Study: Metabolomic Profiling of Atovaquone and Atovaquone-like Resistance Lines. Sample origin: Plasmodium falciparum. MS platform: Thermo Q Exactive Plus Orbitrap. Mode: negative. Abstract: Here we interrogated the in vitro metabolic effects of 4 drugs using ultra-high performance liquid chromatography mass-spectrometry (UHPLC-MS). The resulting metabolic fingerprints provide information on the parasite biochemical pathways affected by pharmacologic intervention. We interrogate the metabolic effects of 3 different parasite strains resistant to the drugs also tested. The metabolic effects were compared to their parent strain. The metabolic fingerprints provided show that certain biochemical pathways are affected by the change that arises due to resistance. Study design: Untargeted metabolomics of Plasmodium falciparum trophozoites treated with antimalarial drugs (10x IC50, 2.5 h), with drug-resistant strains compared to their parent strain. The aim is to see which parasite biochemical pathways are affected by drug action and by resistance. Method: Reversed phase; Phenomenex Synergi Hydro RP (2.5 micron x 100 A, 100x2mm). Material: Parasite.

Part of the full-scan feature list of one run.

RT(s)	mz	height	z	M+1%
569	141.002	4.4e4	-	-
569	174.992	2.9e5	-	-
569	159.939	2.1e5	-	-
569	131.944	1.6e5	-	-
569	116.921	1.6e5	-	-
569	133.051	8.8e4	-	-
569	299.159	5.3e4	-	-
570	132.923	1.6e5	-	-
570	102.020	1.6e5	-	-
570	118.927	1.0e5	-	-
570	141.000	1.0e5	-	-
570	213.006	9.1e4	-	-
570	128.950	8.1e4	-	-
570	117.919	4.8e4	-	-
570	275.206	4.5e4	-	-
571	132.942	4.8e4	-	-
595	141.034	4.6e4	-	-
598	272.140	7.1e4	-	-
598	141.000	4.9e4	-	-
599	119.035	4.6e4	-	-
600	373.307	2.3e5	-	-
600	454.174	1.0e5	-	-
600	340.210	7.1e4	-	-
602	451.352	6.7e4	-	-
602	373.174	5.4e4	-	-
603	364.172	8.3e4	-	-
604	298.163	8.1e4	-	-
605	119.035	5.2e4	-	-
608	311.173	6.1e4	-	-
608	336.177	5.4e4	-	-
608	282.169	1.8e5	-	-
609	429.370	7.1e4	-	-
610	306.229	1.9e5	-	-
610	141.034	4.5e4	-	-
612	216.188	7.0e4	-	-
612	119.035	4.6e4	-	-
613	276.199	2.6e5	-	-
613	366.178	1.0e5	-	-
613	275.202	6.9e4	-	-
615	390.143	6.7e4	-	-
617	268.189	4.8e4	-	-
617	297.188	2.2e5	-	-
617	203.073	4.9e4	-	-
622	119.035	5.9e4	-	-
622	244.192	4.9e4	-	-
629	246.981	4.8e4	-	-
629	338.999	7.3e4	-	-
630	119.035	6.5e4	-	-
631	191.073	1.4e5	-	-
631	390.232	6.9e4	-	-
632	256.995	2.1e5	-	-
632	345.015	6.0e4	-	-
632	202.903	4.9e4	-	-
634	216.160	1.2e5	-	-
634	183.114	9.8e4	-	-
634	263.012	2.3e5	-	-
634	353.162	8.0e4	-	-
634	147.066	6.3e4	-	-
634	332.200	4.7e4	-	-
634	356.262	4.6e4	-	-
638	199.059	2.8e5	-	-
638	137.024	1.8e5	-	-
638	114.092	1.4e5	-	-
639	281.062	5.6e4	-	-
639	141.000	5.8e4	-	-
639	265.169	4.5e4	-	-
640	128.035	2.6e5	-	-
640	285.255	2.0e5	1	15
640	289.213	1.4e5	-	-
640	253.069	1.3e5	-	-
640	227.054	1.2e5	-	-
640	207.150	9.3e4	-	-
640	382.154	8.0e4	-	-
640	154.051	7.8e4	-	-
640	294.255	7.5e4	-	-
640	254.176	7.4e4	-	-
640	258.171	6.7e4	-	-
640	141.034	6.3e4	-	-
640	355.139	6.1e4	-	-
640	268.192	5.1e4	-	-
640	165.041	4.6e4	-	-
640	283.239	4.5e4	-	-
640	208.134	4.5e4	-	-
640	345.240	4.4e4	-	-
640	209.043	2.3e5	-	-
640	343.260	1.1e5	-	-
640	196.134	1.0e5	-	-
640	157.051	9.2e4	-	-
640	300.218	6.7e4	-	-
640	292.153	6.4e4	-	-
640	336.195	5.3e4	-	-
640	299.198	4.7e4	-	-
640	328.249	4.6e4	-	-
640	192.103	4.6e4	-	-
641	342.229	2.4e5	1	19
641	344.244	2.0e5	1	17
641	136.077	1.8e5	-	-
641	290.197	1.4e5	-	-
641	360.239	1.2e5	-	-
641	357.240	1.1e5	-	-
641	287.198	7.4e4	-	-
641	282.207	6.9e4	-	-
641	285.182	6.6e4	-	-
641	313.213	6.5e4	-	-
641	335.247	6.2e4	-	-
641	346.224	6.1e4	-	-
641	318.184	5.5e4	-	-
641	359.255	5.5e4	-	-
641	298.202	4.4e4	-	-
642	328.122	2.7e5	-	-
642	463.012	1.6e5	1	17
642	359.292	1.4e5	-	-
642	330.229	1.3e5	1	20
642	321.231	1.2e5	-	-
642	330.102	1.1e5	-	-
642	320.200	6.2e4	-	-
642	240.160	6.1e4	-	-
642	328.213	6.1e4	-	-
642	340.122	5.7e4	-	-
642	229.156	5.7e4	-	-
642	327.229	5.2e4	-	-
642	319.216	4.7e4	-	-
642	243.171	4.5e4	-	-
642	169.050	4.4e4	-	-
642	318.974	2.7e5	-	-
642	366.994	2.5e5	-	-
642	398.982	1.8e5	-	-
642	283.029	1.7e5	-	-
642	302.999	8.0e4	-	-
642	340.994	7.9e4	-	-
642	400.977	7.0e4	-	-
642	448.997	6.3e4	-	-
642	314.979	6.2e4	-	-
642	313.078	5.6e4	-	-
643	538.998	1.1e5	-	-
643	188.972	1.1e5	-	-
643	270.975	9.1e4	-	-
643	329.017	8.2e4	-	-
643	219.977	8.1e4	-	-
643	442.980	8.0e4	-	-
643	194.956	7.6e4	-	-
643	174.955	7.6e4	-	-
643	275.045	7.2e4	-	-
643	189.980	7.0e4	-	-
643	384.966	6.9e4	-	-
643	141.027	6.2e4	-	-
643	240.968	5.3e4	-	-
643	425.036	5.1e4	-	-
643	360.977	1.7e5	-	-
643	394.960	9.6e4	-	-
643	222.955	8.6e4	-	-
643	210.932	8.1e4	-	-
643	187.010	7.6e4	-	-
643	532.981	4.5e4	-	-
644	392.965	2.4e5	-	-
644	192.959	2.3e5	-	-
644	231.978	1.8e5	-	-
644	474.968	1.0e5	-	-
644	202.026	7.0e4	-	-
644	359.015	6.0e4	-	-
644	476.963	4.7e4	-	-
644	313.982	4.4e4	-	-
644	158.939	2.5e5	-	-
644	219.007	2.2e5	-	-
644	238.969	2.1e5	-	-
644	343.032	1.9e5	-	-
644	218.999	1.2e5	-	-
644	416.981	1.0e5	-	-
644	498.984	8.4e4	-	-
644	530.160	8.3e4	-	-
644	274.962	7.7e4	-	-
644	237.971	6.6e4	-	-
644	536.177	6.4e4	-	-
644	378.950	6.0e4	-	-
644	206.980	5.0e4	-	-
644	419.019	4.8e4	-	-
644	378.985	4.5e4	-	-
645	454.174	2.6e5	1	19
645	358.155	1.3e5	-	-
645	218.981	7.1e4	-	-
645	285.994	6.9e4	-	-
646	232.975	3.1e5	1	7
646	390.143	2.3e5	1	20
646	220.960	2.3e5	-	-
646	247.013	1.6e5	-	-
646	373.174	1.4e5	-	-
646	254.959	1.1e5	-	-
646	440.158	7.2e4	-	-
646	527.338	6.1e4	1	30
646	304.959	6.0e4	-	-
647	302.963	1.6e5	-	-
647	301.010	5.5e4	-	-
647	422.998	5.1e4	-	-
647	416.197	4.9e4	-	-
647	472.146	6.6e4	-	-
648	369.157	4.8e4	-	-
653	340.210	6.7e4	-	-
653	369.156	5.1e4	-	-
657	370.169	4.4e4	-	-
659	533.355	4.4e4	-	-
